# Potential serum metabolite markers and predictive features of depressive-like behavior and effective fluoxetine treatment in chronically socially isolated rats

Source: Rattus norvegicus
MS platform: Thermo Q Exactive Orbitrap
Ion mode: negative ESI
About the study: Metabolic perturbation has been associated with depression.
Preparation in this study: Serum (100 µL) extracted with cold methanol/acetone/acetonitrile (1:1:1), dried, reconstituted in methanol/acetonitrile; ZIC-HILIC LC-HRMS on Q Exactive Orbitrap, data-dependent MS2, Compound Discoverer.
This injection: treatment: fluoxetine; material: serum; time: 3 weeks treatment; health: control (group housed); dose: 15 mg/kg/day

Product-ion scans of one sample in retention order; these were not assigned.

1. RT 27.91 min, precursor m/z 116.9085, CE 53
idx	peak_mz	RelativeIntensity
1	51.8230	15
2	55.5396	13
3	73.7285	14
4	91.9735	15
5	96.4329	14
6	99.9267	100

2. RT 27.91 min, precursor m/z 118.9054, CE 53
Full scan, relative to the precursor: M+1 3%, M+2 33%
idx	peak_mz	RelativeIntensity
1	57.3632	90
2	58.6935	89
3	64.6834	92
4	69.9731	100
5	116.3312	100

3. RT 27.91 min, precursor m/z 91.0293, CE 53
idx	peak_mz	RelativeIntensity
1	54.4933	52
2	66.1854	56
3	83.3973	55
4	91.0294	100

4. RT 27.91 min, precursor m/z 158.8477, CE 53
idx	peak_mz	RelativeIntensity
1	67.5977	31
2	109.5645	34
3	118.2083	38
4	144.9792	37
5	158.8475	100

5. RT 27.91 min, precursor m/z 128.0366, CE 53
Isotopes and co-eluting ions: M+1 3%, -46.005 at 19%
idx	peak_mz	RelativeIntensity
1	62.7913	83
2	84.2674	92
3	88.6038	100
4	102.3894	94

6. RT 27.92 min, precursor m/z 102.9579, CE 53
idx	peak_mz	RelativeIntensity
1	50.8885	66
2	52.9134	60
3	59.0137	81
4	62.0965	66
5	62.7556	62
6	91.9744	100

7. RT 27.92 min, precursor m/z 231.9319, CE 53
idx	peak_mz	RelativeIntensity
1	56.0715	83
2	76.9131	98
3	96.1184	95
4	185.9311	100

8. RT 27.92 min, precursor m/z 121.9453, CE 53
idx	peak_mz	RelativeIntensity
1	59.0866	22
2	61.9883	100
3	87.0618	24
4	88.9517	29
5	104.1350	25

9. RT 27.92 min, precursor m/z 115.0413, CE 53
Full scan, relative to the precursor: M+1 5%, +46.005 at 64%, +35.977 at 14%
idx	peak_mz	RelativeIntensity
1	68.5524	100
2	90.5538	86

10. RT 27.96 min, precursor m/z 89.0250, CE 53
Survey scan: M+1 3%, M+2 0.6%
idx	peak_mz	RelativeIntensity
1	71.0138	3
2	87.0093	2
3	89.0251	100

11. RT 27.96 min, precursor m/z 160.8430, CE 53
idx	peak_mz	RelativeIntensity
1	64.7352	3
2	64.9924	3
3	117.6608	4
4	160.8431	100

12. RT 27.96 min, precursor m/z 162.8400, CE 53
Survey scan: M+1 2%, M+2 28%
idx	peak_mz	RelativeIntensity
1	51.7398	3
2	63.4708	3
3	64.2669	3
4	94.7755	3
5	102.8963	4
6	143.8992	4
7	162.8403	100

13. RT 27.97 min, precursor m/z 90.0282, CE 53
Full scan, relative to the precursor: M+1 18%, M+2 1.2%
idx	peak_mz	RelativeIntensity
1	53.2269	9
2	55.1877	9
3	64.0073	10
4	72.2349	10
5	80.0136	11
6	90.0285	100

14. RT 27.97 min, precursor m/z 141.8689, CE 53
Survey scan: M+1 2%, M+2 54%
idx	peak_mz	RelativeIntensity
1	54.0958	62
2	55.1881	66
3	56.2505	79
4	58.6330	62
5	112.4461	71
6	126.0401	76
7	141.8695	100

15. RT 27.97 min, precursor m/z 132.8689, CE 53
idx	peak_mz	RelativeIntensity
1	53.6597	19
2	54.2529	22
3	81.0824	20
4	132.8690	100

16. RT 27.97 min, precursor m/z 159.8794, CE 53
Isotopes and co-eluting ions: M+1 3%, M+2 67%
idx	peak_mz	RelativeIntensity
1	55.3206	30
2	91.7080	29
3	91.9732	37
4	141.8695	100
5	159.8797	60

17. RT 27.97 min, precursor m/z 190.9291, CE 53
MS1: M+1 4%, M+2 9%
idx	peak_mz	RelativeIntensity
1	57.9721	71
2	59.0882	80
3	105.0450	90
4	105.9651	84
5	146.9405	100
6	184.1907	99

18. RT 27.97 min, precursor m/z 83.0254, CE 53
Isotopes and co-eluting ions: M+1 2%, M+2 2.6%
idx	peak_mz	RelativeIntensity
1	51.7520	41
2	57.4651	53
3	58.5535	56
4	83.0256	100

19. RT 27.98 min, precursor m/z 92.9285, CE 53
idx	peak_mz	RelativeIntensity
1	53.6305	85
2	54.2617	88
3	64.7099	100
4	70.9854	85

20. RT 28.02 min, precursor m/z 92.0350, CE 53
idx	peak_mz	RelativeIntensity
1	56.4827	6
2	61.6495	6
3	69.6582	7
4	72.6075	8
5	74.6576	7
6	89.9714	8
7	92.0353	100

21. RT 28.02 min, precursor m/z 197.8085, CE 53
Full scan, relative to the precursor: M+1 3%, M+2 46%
idx	peak_mz	RelativeIntensity
1	55.0015	6
2	91.9756	11
3	160.8435	31
4	162.8405	100
5	197.8088	49

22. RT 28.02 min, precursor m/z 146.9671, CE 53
idx	peak_mz	RelativeIntensity
1	61.9882	100
2	68.6778	5
3	73.4920	5
4	74.4410	4
5	75.7533	4
6	107.4579	6
7	108.8310	5
8	121.1637	5

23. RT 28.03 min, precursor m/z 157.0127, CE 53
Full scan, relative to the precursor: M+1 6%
idx	peak_mz	RelativeIntensity
1	51.9135	42
2	52.3819	34
3	55.0452	36
4	64.8233	39
5	80.4612	37
6	88.4686	43
7	89.0249	100
8	102.1782	40
9	102.2872	38

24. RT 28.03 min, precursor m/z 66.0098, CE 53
idx	peak_mz	RelativeIntensity
1	55.5935	4
2	57.3206	4
3	62.7036	4
4	66.0098	100

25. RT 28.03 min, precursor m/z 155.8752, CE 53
idx	peak_mz	RelativeIntensity
1	57.0478	14
2	57.3088	15
3	57.9756	100
4	64.4947	16
5	74.8565	14
6	100.2384	14
7	143.2315	17

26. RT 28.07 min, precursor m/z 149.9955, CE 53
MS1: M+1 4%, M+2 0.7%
idx	peak_mz	RelativeIntensity
1	73.5239	88
2	91.2443	81
3	126.1912	92
4	129.2203	83
5	134.8578	96
6	142.0311	100
7	145.1099	95

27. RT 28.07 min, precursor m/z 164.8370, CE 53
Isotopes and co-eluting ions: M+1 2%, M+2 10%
idx	peak_mz	RelativeIntensity
1	72.9027	11
2	73.2483	12
3	164.8372	100

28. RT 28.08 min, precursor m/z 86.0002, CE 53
idx	peak_mz	RelativeIntensity
1	52.9747	20
2	69.7580	19
3	86.0002	100

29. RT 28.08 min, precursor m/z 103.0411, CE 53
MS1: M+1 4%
idx	peak_mz	RelativeIntensity
1	59.0137	100
2	67.5264	68
3	69.2478	68
4	74.3480	71
5	79.4900	67

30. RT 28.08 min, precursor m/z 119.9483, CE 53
idx	peak_mz	RelativeIntensity
1	61.9883	100
2	68.9150	6
3	76.0197	6
4	102.9252	6
